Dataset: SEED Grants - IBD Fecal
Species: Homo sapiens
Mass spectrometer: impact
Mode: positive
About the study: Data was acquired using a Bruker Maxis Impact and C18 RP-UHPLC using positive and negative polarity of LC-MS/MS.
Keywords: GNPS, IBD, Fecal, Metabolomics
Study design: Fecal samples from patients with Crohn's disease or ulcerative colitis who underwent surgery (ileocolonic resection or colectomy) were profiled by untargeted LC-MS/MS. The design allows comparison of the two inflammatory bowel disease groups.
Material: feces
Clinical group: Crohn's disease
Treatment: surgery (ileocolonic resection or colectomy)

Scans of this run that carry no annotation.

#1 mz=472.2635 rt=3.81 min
89.063  0.02 / 133.088  0.04 / 144.079  0.02 / 177.115  0.02 / 277.097  0.02 / 447.240  0.02 / 469.254  0.17 / 469.756  0.12 / 470.257  0.03 / 472.263  1.00

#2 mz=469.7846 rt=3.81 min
89.063  0.29 / 133.087  0.47 / 177.115  0.27 / 251.083  0.15 / 277.097  0.18 / 285.164  0.16 / 343.169  0.19 / 344.177  1.00 / 345.180  0.15 / 447.241  0.17

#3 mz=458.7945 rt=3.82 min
89.062  0.77 / 102.071  0.10 / 124.084  0.12 / 131.070  0.07 / 133.088  1.00 / 134.094  0.07 / 144.078  0.25 / 166.091  0.08 / 177.115  0.54 / 221.140  0.14

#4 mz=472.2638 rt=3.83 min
89.063  0.06 / 124.082  0.03 / 133.088  0.09 / 177.115  0.05 / 344.175  0.06 / 345.180  0.11 / 469.256  0.15 / 469.758  0.10 / 470.258  0.04 / 472.264  1.00

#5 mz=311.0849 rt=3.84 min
92.052  0.07 / 108.047  0.32 / 154.063  0.13 / 155.071  0.07 / 156.013  0.37 / 156.079  1.00 / 173.061  0.06 / 218.026  0.08 / 245.106  0.11 / 311.085  0.17

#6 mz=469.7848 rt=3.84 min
89.063  0.08 / 124.082  0.05 / 133.088  0.13 / 177.116  0.05 / 271.148  0.04 / 285.161  0.07 / 343.169  0.18 / 344.177  1.00 / 345.182  0.16 / 468.257  0.10

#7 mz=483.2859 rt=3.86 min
80.059  0.08 / 89.062  0.92 / 102.070  0.15 / 124.082  0.12 / 133.088  1.00 / 144.080  0.29 / 166.091  0.13 / 177.114  0.54 / 221.142  0.12 / 481.264  0.09

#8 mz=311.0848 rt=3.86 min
92.052  0.10 / 108.047  0.38 / 154.063  0.13 / 155.071  0.07 / 156.014  0.34 / 156.079  1.00 / 173.061  0.10 / 218.026  0.09 / 245.107  0.10 / 311.085  0.18

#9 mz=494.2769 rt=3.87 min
89.064  0.01 / 133.089  0.03 / 144.079  0.02 / 177.114  0.02 / 240.115  0.01 / 277.099  0.01 / 491.269  0.12 / 491.769  0.07 / 492.271  0.04 / 494.277  1.00

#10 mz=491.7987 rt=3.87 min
89.064  0.65 / 133.088  1.00 / 144.079  0.49 / 177.114  0.76 / 218.101  0.50 / 240.113  0.40 / 251.086  0.29 / 277.098  0.36 / 469.256  0.38 / 469.755  0.31

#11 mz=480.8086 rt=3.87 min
89.063  0.63 / 124.084  0.10 / 133.089  1.00 / 144.078  0.18 / 155.103  0.11 / 177.115  0.66 / 251.085  0.11 / 331.176  0.10 / 375.204  0.11 / 479.249  0.19

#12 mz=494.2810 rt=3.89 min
73.031  0.05 / 80.058  0.05 / 89.063  0.13 / 102.070  0.09 / 124.083  0.07 / 133.088  0.21 / 177.115  0.10 / 491.268  0.12 / 491.771  0.06 / 494.278  1.00

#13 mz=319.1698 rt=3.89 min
106.067  0.05 / 124.078  0.06 / 132.083  0.07 / 134.062  0.22 / 135.069  0.06 / 148.078  1.00 / 149.082  0.16 / 166.088  0.50 / 176.073  0.19 / 194.084  0.59

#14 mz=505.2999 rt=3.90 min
80.058  0.11 / 89.063  0.61 / 102.071  0.07 / 124.085  0.09 / 133.088  1.00 / 134.091  0.12 / 144.078  0.24 / 166.092  0.10 / 177.114  0.46 / 221.143  0.08

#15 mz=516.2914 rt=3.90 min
89.063  0.02 / 133.088  0.03 / 144.079  0.02 / 166.091  0.01 / 177.115  0.01 / 277.102  0.01 / 513.281  0.09 / 513.784  0.07 / 514.284  0.03 / 516.291  1.00

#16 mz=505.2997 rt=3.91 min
89.062  0.94 / 102.069  0.19 / 124.084  0.13 / 133.088  1.00 / 134.091  0.12 / 144.079  0.30 / 166.091  0.09 / 177.115  0.56 / 180.105  0.11 / 243.123  0.09

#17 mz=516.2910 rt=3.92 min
89.063  0.02 / 133.087  0.03 / 144.079  0.01 / 166.093  0.01 / 177.115  0.03 / 218.105  0.01 / 513.282  0.07 / 513.784  0.07 / 514.286  0.03 / 516.291  1.00

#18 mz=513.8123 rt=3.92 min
89.064  0.22 / 124.082  0.22 / 133.089  1.00 / 144.080  0.42 / 166.091  0.36 / 177.114  0.90 / 188.105  0.19 / 221.142  0.29 / 247.136  0.32 / 477.262  0.32

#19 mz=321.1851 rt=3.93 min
83.088  0.17 / 108.083  0.65 / 126.093  0.34 / 136.078  0.70 / 148.077  0.18 / 150.094  1.00 / 166.089  0.10 / 168.105  0.65 / 178.089  0.36 / 196.100  0.27

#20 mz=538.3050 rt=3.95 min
89.063  0.02 / 133.087  0.03 / 144.080  0.03 / 177.115  0.02 / 207.061  0.01 / 513.281  0.01 / 535.295  0.07 / 535.796  0.04 / 536.301  0.03 / 538.304  1.00

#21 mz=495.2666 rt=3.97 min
99.048  0.72 / 133.103  0.70 / 159.119  0.76 / 173.136  0.70 / 175.151  0.73 / 247.138  0.84 / 359.227  1.00 / 383.227  0.59 / 401.238  0.71 / 419.251  0.66

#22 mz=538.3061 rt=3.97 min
73.033  0.04 / 80.058  0.07 / 89.063  0.19 / 102.070  0.04 / 124.082  0.05 / 133.087  0.23 / 177.115  0.07 / 535.295  0.05 / 535.797  0.09 / 538.304  1.00

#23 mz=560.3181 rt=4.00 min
89.064  0.02 / 133.088  0.03 / 144.077  0.03 / 166.091  0.01 / 177.115  0.02 / 221.141  0.01 / 557.309  0.07 / 557.810  0.05 / 558.306  0.01 / 560.318  1.00

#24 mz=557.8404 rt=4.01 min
89.062  0.56 / 133.088  1.00 / 134.091  0.16 / 136.077  0.16 / 144.080  0.21 / 155.102  0.18 / 166.093  0.24 / 177.115  0.38 / 180.102  0.18 / 540.115  0.24

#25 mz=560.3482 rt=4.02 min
80.056  0.24 / 89.063  0.65 / 102.069  0.25 / 124.082  0.16 / 133.088  1.00 / 177.114  0.45 / 188.106  0.12 / 540.111  0.21 / 557.306  0.24 / 558.120  0.11

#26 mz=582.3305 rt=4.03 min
89.062  0.01 / 133.086  0.03 / 144.081  0.01 / 166.091  0.02 / 177.115  0.02 / 558.008  0.01 / 579.324  0.06 / 579.829  0.03 / 580.328  0.03 / 582.332  1.00

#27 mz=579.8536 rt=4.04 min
89.062  0.62 / 102.070  0.34 / 124.082  0.35 / 129.104  0.32 / 133.089  1.00 / 144.081  0.46 / 166.094  0.28 / 177.114  0.68 / 188.106  0.33

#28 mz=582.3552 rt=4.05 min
80.056  0.20 / 89.062  0.57 / 102.070  0.21 / 124.083  0.26 / 129.102  0.10 / 133.088  1.00 / 177.114  0.35 / 221.141  0.10 / 558.024  0.11 / 579.320  0.34

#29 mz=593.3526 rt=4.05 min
89.063  0.10 / 133.088  0.23 / 144.080  0.09 / 177.115  0.12 / 221.142  0.06 / 343.170  1.00 / 344.174  0.30 / 466.244  0.13 / 467.248  0.11 / 591.326  0.32

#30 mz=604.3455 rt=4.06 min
133.089  0.03 / 144.080  0.04 / 462.172  0.05 / 463.184  0.02 / 480.183  0.08 / 481.190  0.06 / 601.336  0.06 / 601.837  0.04 / 602.336  0.02 / 604.345  1.00

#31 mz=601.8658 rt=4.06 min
89.063  0.39 / 133.089  0.69 / 144.079  0.57 / 166.092  0.59 / 177.113  0.38 / 188.105  0.23 / 330.099  0.24 / 462.170  0.36 / 480.186  1.00 / 481.189  0.81

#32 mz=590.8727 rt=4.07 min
343.170  1.00 / 344.174  0.21 / 345.176  0.03 / 466.241  0.10 / 467.248  0.09 / 468.251  0.03

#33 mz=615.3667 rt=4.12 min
202.086  0.27 / 325.154  0.26 / 344.175  0.19 / 365.153  1.00 / 366.158  0.60 / 367.166  0.22 / 490.239  0.67 / 491.244  0.65 / 492.255  0.39 / 613.310  0.61

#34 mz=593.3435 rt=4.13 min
343.171  1.00 / 344.178  0.90 / 345.182  0.19 / 466.241  0.04 / 467.248  0.04 / 468.257  0.17 / 469.263  0.15 / 470.269  0.05 / 591.328  0.14 / 593.343  0.30

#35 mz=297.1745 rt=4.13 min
110.061  0.23 / 124.079  0.42 / 126.095  0.26 / 136.078  0.29 / 164.072  0.31 / 211.126  0.54 / 225.142  0.33 / 271.145  0.24 / 283.147  0.25 / 285.165  1.00

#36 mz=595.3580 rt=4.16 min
343.171  0.46 / 344.177  0.93 / 345.185  0.73 / 346.188  0.15 / 468.257  0.15 / 469.263  0.14 / 470.272  1.00 / 471.276  0.31 / 593.343  0.26 / 595.358  0.63

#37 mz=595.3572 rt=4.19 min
343.170  0.50 / 344.177  1.00 / 345.184  0.48 / 346.187  0.08 / 468.255  0.20 / 469.262  0.18 / 470.272  0.62 / 471.274  0.17 / 593.341  0.35 / 595.357  0.42

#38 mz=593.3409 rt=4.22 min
343.169  1.00 / 344.176  0.82 / 345.182  0.37 / 466.238  0.07 / 468.255  0.17 / 469.262  0.14 / 470.269  0.39 / 471.273  0.10 / 591.324  0.13 / 593.340  0.27

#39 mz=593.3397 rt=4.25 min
343.168  1.00 / 344.175  0.83 / 345.181  0.37 / 466.239  0.07 / 468.252  0.16 / 469.261  0.15 / 470.269  0.34 / 471.271  0.08 / 591.323  0.14 / 593.339  0.32

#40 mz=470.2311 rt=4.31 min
180.103  0.06 / 343.171  0.06 / 345.145  1.00 / 346.152  0.23 / 347.155  0.13

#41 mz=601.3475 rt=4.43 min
89.061  0.59 / 102.068  0.23 / 124.080  0.17 / 133.086  1.00 / 144.075  0.32 / 146.093  0.20 / 166.090  0.28 / 177.110  0.37 / 599.324  0.30 / 599.657  0.27

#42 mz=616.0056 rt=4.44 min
89.061  0.15 / 102.068  0.09 / 124.081  0.14 / 133.085  0.31 / 144.076  0.18 / 166.090  0.12 / 177.110  0.21 / 614.000  0.23 / 614.336  0.27 / 616.006  1.00

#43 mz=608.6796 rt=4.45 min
80.056  0.21 / 89.061  0.43 / 102.068  0.18 / 124.080  0.32 / 133.085  0.96 / 146.093  0.17 / 155.098  0.22 / 177.113  0.30 / 180.101  1.00 / 303.168  0.46

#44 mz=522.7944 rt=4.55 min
80.058  0.11 / 89.061  0.61 / 102.068  0.47 / 124.080  0.16 / 133.085  1.00 / 137.062  0.19 / 144.074  0.18 / 174.072  0.16 / 177.110  0.42 / 251.079  0.16

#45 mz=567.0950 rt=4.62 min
73.031  0.22 / 80.056  0.14 / 87.047  0.17 / 89.062  0.77 / 102.069  0.46 / 124.082  0.43 / 133.086  1.00 / 144.077  0.16 / 146.094  0.28 / 177.113  0.50

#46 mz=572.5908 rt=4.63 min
80.057  0.24 / 89.062  0.70 / 102.069  0.33 / 124.082  0.43 / 133.087  1.00 / 144.078  0.34 / 146.095  0.26 / 166.089  0.25 / 177.112  0.64 / 525.290  0.17

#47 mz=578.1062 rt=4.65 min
58.046  0.16 / 73.032  0.18 / 80.057  0.31 / 89.062  0.97 / 102.070  0.35 / 124.081  0.71 / 133.088  1.00 / 144.078  0.20 / 146.096  0.26 / 177.114  0.53

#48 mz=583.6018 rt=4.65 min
80.057  0.16 / 89.062  0.47 / 102.070  0.31 / 124.082  0.33 / 133.088  1.00 / 144.078  0.29 / 166.091  0.12 / 177.113  0.40 / 221.140  0.14 / 558.022  0.19

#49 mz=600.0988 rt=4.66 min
89.062  0.43 / 102.069  0.36 / 124.082  0.37 / 133.088  1.00 / 144.079  0.23 / 146.095  0.25 / 166.092  0.22 / 177.113  0.39 / 598.587  0.13 / 600.092  0.36

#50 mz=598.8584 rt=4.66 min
73.032  0.14 / 80.057  0.14 / 89.063  0.47 / 102.070  0.33 / 124.082  0.40 / 133.087  1.00 / 144.078  0.22 / 146.095  0.14 / 155.101  0.14 / 177.114  0.38

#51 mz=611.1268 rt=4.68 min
89.062  0.68 / 102.070  0.29 / 124.083  0.32 / 133.088  1.00 / 144.079  0.21 / 146.096  0.19 / 166.092  0.17 / 177.114  0.58 / 180.104  0.16 / 221.140  0.14

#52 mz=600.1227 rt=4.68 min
73.033  0.17 / 80.057  0.25 / 89.062  0.62 / 102.070  0.59 / 124.082  0.49 / 133.088  1.00 / 146.097  0.31 / 155.101  0.22 / 177.114  0.50 / 221.142  0.20

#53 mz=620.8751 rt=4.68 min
89.063  0.14 / 133.088  0.29 / 393.975  0.21 / 413.982  0.14 / 415.979  0.14 / 455.994  0.17 / 476.001  0.24 / 477.996  0.38 / 540.014  1.00 / 558.023  0.35

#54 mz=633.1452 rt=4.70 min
80.058  0.14 / 89.063  0.56 / 102.071  0.33 / 124.084  0.33 / 133.089  1.00 / 144.079  0.15 / 146.096  0.14 / 166.094  0.12 / 177.115  0.41 / 188.107  0.11

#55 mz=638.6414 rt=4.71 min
80.058  0.25 / 89.063  0.81 / 102.071  0.47 / 124.083  0.50 / 133.089  1.00 / 144.080  0.44 / 146.097  0.39 / 166.094  0.44 / 177.115  0.80 / 188.107  0.23

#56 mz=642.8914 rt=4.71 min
80.059  0.14 / 89.063  0.59 / 102.071  0.31 / 124.083  0.41 / 133.089  1.00 / 144.080  0.19 / 146.097  0.23 / 155.103  0.17 / 166.094  0.15 / 177.115  0.40

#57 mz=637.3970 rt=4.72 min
89.062  0.44 / 102.070  0.31 / 124.084  0.47 / 133.089  1.00 / 144.080  0.36 / 146.096  0.25 / 166.094  0.24 / 177.116  0.46 / 188.110  0.17 / 221.141  0.19

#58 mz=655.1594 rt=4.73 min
89.063  0.48 / 102.070  0.25 / 124.084  0.37 / 133.089  1.00 / 144.080  0.15 / 146.096  0.20 / 155.102  0.13 / 166.093  0.12 / 177.116  0.39 / 221.143  0.11

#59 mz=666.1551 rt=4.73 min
89.063  0.51 / 102.070  0.25 / 124.084  0.35 / 133.089  1.00 / 144.079  0.21 / 146.097  0.20 / 166.093  0.23 / 177.116  0.61 / 188.106  0.12 / 221.142  0.14

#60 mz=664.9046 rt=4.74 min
80.058  0.15 / 87.048  0.14 / 89.063  0.49 / 102.071  0.36 / 124.084  0.51 / 133.088  1.00 / 144.080  0.21 / 146.097  0.25 / 166.092  0.15 / 177.115  0.41

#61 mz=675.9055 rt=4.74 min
89.063  0.48 / 102.071  0.23 / 124.084  0.30 / 133.089  1.00 / 144.080  0.26 / 146.096  0.17 / 166.093  0.23 / 177.115  0.42 / 188.106  0.18 / 221.142  0.12

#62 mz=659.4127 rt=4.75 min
89.063  0.48 / 102.070  0.21 / 124.084  0.44 / 133.088  1.00 / 144.079  0.33 / 146.096  0.31 / 166.092  0.24 / 177.115  0.62 / 221.142  0.21 / 657.379  0.14

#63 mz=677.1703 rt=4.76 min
73.032  0.12 / 89.063  0.54 / 102.070  0.30 / 124.084  0.40 / 133.088  1.00 / 144.080  0.16 / 146.096  0.23 / 155.104  0.17 / 166.092  0.15 / 177.115  0.51

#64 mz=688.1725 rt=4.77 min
80.058  0.14 / 89.063  0.47 / 102.070  0.33 / 124.083  0.48 / 133.088  1.00 / 144.079  0.21 / 146.096  0.24 / 166.092  0.15 / 177.115  0.58 / 221.141  0.16

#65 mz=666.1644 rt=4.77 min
89.063  0.65 / 102.071  0.34 / 124.083  0.42 / 133.089  1.00 / 144.080  0.31 / 146.096  0.17 / 155.100  0.15 / 166.093  0.16 / 177.115  0.49 / 221.144  0.14

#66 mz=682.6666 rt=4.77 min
80.058  0.16 / 89.063  0.48 / 102.071  0.39 / 124.083  0.41 / 133.089  1.00 / 144.080  0.44 / 146.097  0.17 / 166.093  0.26 / 177.114  0.55 / 221.140  0.17

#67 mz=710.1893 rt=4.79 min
89.063  0.41 / 102.070  0.34 / 124.083  0.37 / 133.088  1.00 / 144.080  0.24 / 146.097  0.21 / 155.101  0.17 / 166.093  0.16 / 177.115  0.49 / 221.143  0.14

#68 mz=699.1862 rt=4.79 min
80.058  0.17 / 89.063  0.62 / 102.071  0.48 / 124.083  0.44 / 133.088  1.00 / 144.080  0.18 / 146.096  0.21 / 155.102  0.21 / 166.092  0.18 / 177.115  0.53

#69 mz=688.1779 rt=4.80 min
80.058  0.15 / 87.047  0.20 / 89.063  0.49 / 102.070  0.38 / 124.083  0.34 / 133.089  1.00 / 146.098  0.27 / 177.116  0.43 / 221.140  0.15 / 303.175  0.20

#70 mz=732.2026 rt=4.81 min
80.058  0.12 / 89.063  0.51 / 102.070  0.33 / 124.083  0.35 / 133.088  1.00 / 144.080  0.17 / 146.096  0.24 / 155.101  0.13 / 166.093  0.15 / 177.114  0.39

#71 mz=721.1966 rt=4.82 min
80.058  0.17 / 89.063  0.50 / 102.070  0.32 / 124.083  0.47 / 133.089  1.00 / 144.079  0.27 / 146.096  0.25 / 155.102  0.17 / 166.094  0.16 / 177.114  0.59

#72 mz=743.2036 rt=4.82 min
89.063  0.42 / 102.070  0.31 / 124.083  0.39 / 133.088  1.00 / 144.079  0.23 / 146.096  0.27 / 155.102  0.14 / 166.092  0.17 / 177.115  0.51 / 221.142  0.14

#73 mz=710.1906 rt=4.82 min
87.048  0.19 / 89.062  0.50 / 102.070  0.49 / 124.083  0.49 / 133.088  1.00 / 144.077  0.28 / 146.096  0.28 / 155.101  0.21 / 166.093  0.24 / 177.115  0.67

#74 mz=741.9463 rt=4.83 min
87.047  0.13 / 89.063  0.56 / 102.070  0.42 / 124.083  0.41 / 133.088  1.00 / 144.079  0.18 / 146.095  0.23 / 155.102  0.15 / 166.093  0.16 / 177.114  0.47

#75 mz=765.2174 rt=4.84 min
89.062  0.56 / 102.070  0.28 / 124.082  0.34 / 133.087  1.00 / 144.079  0.28 / 146.095  0.24 / 155.101  0.14 / 166.092  0.18 / 177.114  0.57 / 221.141  0.18

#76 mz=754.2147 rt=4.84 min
80.057  0.12 / 89.062  0.54 / 102.070  0.35 / 124.082  0.42 / 133.087  1.00 / 144.077  0.16 / 146.095  0.26 / 155.101  0.15 / 166.092  0.16 / 177.114  0.55

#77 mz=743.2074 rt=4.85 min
89.062  0.57 / 102.071  0.28 / 124.083  0.26 / 133.087  1.00 / 144.079  0.23 / 146.095  0.21 / 155.101  0.18 / 166.092  0.13 / 177.115  0.42 / 221.141  0.21

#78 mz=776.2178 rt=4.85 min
89.062  0.46 / 102.070  0.30 / 124.083  0.43 / 133.088  1.00 / 144.079  0.20 / 146.095  0.26 / 155.101  0.17 / 166.092  0.20 / 177.114  0.60 / 188.106  0.14

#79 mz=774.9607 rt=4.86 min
89.063  0.41 / 102.070  0.28 / 124.083  0.38 / 133.088  1.00 / 144.078  0.18 / 146.096  0.24 / 155.101  0.14 / 166.092  0.14 / 177.114  0.45 / 221.141  0.11

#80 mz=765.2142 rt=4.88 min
89.062  0.46 / 102.069  0.30 / 124.081  0.35 / 133.086  1.00 / 144.077  0.23 / 146.095  0.25 / 166.091  0.25 / 177.112  0.62 / 188.103  0.16 / 221.137  0.18

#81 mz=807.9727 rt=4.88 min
89.062  0.43 / 102.069  0.28 / 124.081  0.35 / 133.086  1.00 / 144.077  0.16 / 146.094  0.27 / 155.099  0.13 / 166.089  0.12 / 177.112  0.50 / 221.138  0.12

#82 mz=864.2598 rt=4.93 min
89.061  0.41 / 102.068  0.20 / 124.080  0.28 / 133.085  1.00 / 144.076  0.18 / 146.093  0.22 / 166.089  0.17 / 177.111  0.47 / 188.102  0.14 / 221.137  0.17

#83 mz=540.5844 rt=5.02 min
73.028  0.30 / 89.058  0.79 / 102.065  0.42 / 124.078  0.32 / 133.082  1.00 / 139.048  0.16 / 144.075  0.17 / 146.090  0.24 / 174.068  0.17 / 177.107  0.41

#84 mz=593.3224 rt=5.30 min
124.076  0.09 / 133.082  0.12 / 180.099  1.00 / 181.103  0.17 / 303.166  0.62 / 304.170  0.14 / 343.158  0.16 / 344.168  0.14 / 468.240  0.16 / 470.259  0.09

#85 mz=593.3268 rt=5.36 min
124.076  0.07 / 180.099  1.00 / 181.105  0.12 / 303.167  0.40 / 304.173  0.07 / 305.176  0.02 / 343.162  0.10 / 344.164  0.07 / 468.243  0.06 / 470.258  0.04

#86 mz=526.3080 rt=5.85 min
145.100  0.41 / 147.115  0.21 / 149.130  0.23 / 201.163  0.22 / 215.175  0.20 / 309.254  1.00 / 310.257  0.34 / 337.247  0.30 / 355.260  0.49 / 492.308  0.39

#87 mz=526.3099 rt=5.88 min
145.099  0.50 / 149.130  0.21 / 199.144  0.15 / 201.161  0.18 / 309.254  1.00 / 310.253  0.37 / 337.247  0.25 / 355.258  0.45 / 356.264  0.18 / 492.304  0.17

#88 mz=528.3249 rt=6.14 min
135.116  0.11 / 201.161  0.09 / 215.176  0.16 / 229.156  0.11 / 236.088  0.24 / 321.253  0.17 / 339.264  0.42 / 340.268  0.11 / 492.305  1.00 / 493.308  0.40

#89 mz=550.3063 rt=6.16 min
236.087  0.02 / 339.260  0.01 / 492.304  0.03 / 493.307  0.02 / 522.282  0.01 / 530.249  0.01 / 532.297  0.21 / 533.300  0.08 / 548.269  0.04 / 550.307  1.00

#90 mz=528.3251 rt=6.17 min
135.115  0.12 / 201.161  0.12 / 215.176  0.17 / 229.155  0.13 / 236.088  0.31 / 321.253  0.21 / 339.263  0.45 / 340.267  0.13 / 492.305  1.00 / 493.308  0.42

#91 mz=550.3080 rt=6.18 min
236.084  0.01 / 339.264  0.02 / 492.306  0.02 / 493.309  0.02 / 529.793  0.01 / 532.297  0.21 / 533.301  0.08 / 534.304  0.02 / 548.286  0.05 / 550.307  1.00

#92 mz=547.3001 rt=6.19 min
175.105  0.07 / 339.264  0.24 / 492.303  0.40 / 493.302  0.16 / 506.329  0.08 / 514.290  0.09 / 522.286  0.07 / 528.096  0.06 / 532.296  1.00 / 533.300  0.17

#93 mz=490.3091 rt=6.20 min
136.038  0.03 / 166.047  0.04 / 192.064  0.03 / 242.114  0.13 / 244.126  0.04 / 326.244  0.04 / 354.238  0.41 / 355.243  0.11 / 372.248  1.00 / 373.251  0.26

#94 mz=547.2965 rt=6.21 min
339.257  0.26 / 492.302  0.66 / 493.311  0.20 / 510.077  0.20 / 514.294  0.18 / 532.294  1.00 / 533.300  0.22

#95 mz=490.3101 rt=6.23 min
121.100  0.05 / 136.039  0.06 / 148.037  0.06 / 166.046  0.05 / 242.116  0.12 / 260.127  0.04 / 354.239  0.45 / 355.237  0.08 / 372.249  1.00 / 373.251  0.25

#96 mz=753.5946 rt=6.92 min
135.116  0.07 / 149.130  0.14 / 163.145  0.10 / 195.134  0.10 / 249.182  0.10 / 263.197  0.09 / 323.271  0.09 / 341.281  0.18 / 359.290  1.00 / 360.293  0.24

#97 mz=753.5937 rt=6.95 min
149.125  0.12 / 163.143  0.10 / 195.135  0.10 / 205.155  0.09 / 209.151  0.08 / 263.196  0.09 / 323.272  0.12 / 341.281  0.17 / 359.291  1.00 / 360.293  0.22

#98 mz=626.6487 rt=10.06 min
190.899  0.07 / 477.990  0.06 / 478.994  0.06 / 541.010  0.11 / 542.007  0.07 / 559.023  0.06 / 622.025  0.07 / 623.030  1.00 / 624.033  0.64 / 625.036  0.10

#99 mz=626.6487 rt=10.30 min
190.902  0.06 / 394.971  0.05 / 478.992  0.06 / 541.010  0.15 / 542.010  0.06 / 559.016  0.06 / 622.029  0.06 / 623.031  1.00 / 624.032  0.78 / 625.028  0.07

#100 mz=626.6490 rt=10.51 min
394.971  0.05 / 456.989  0.04 / 476.997  0.04 / 478.990  0.07 / 541.007  0.15 / 542.010  0.07 / 622.027  0.05 / 623.030  1.00 / 624.032  0.68 / 625.034  0.05

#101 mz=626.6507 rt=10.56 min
477.995  0.04 / 478.989  0.06 / 479.989  0.04 / 541.006  0.15 / 542.006  0.07 / 559.012  0.06 / 622.029  0.05 / 623.031  1.00 / 624.032  0.77 / 625.036  0.06
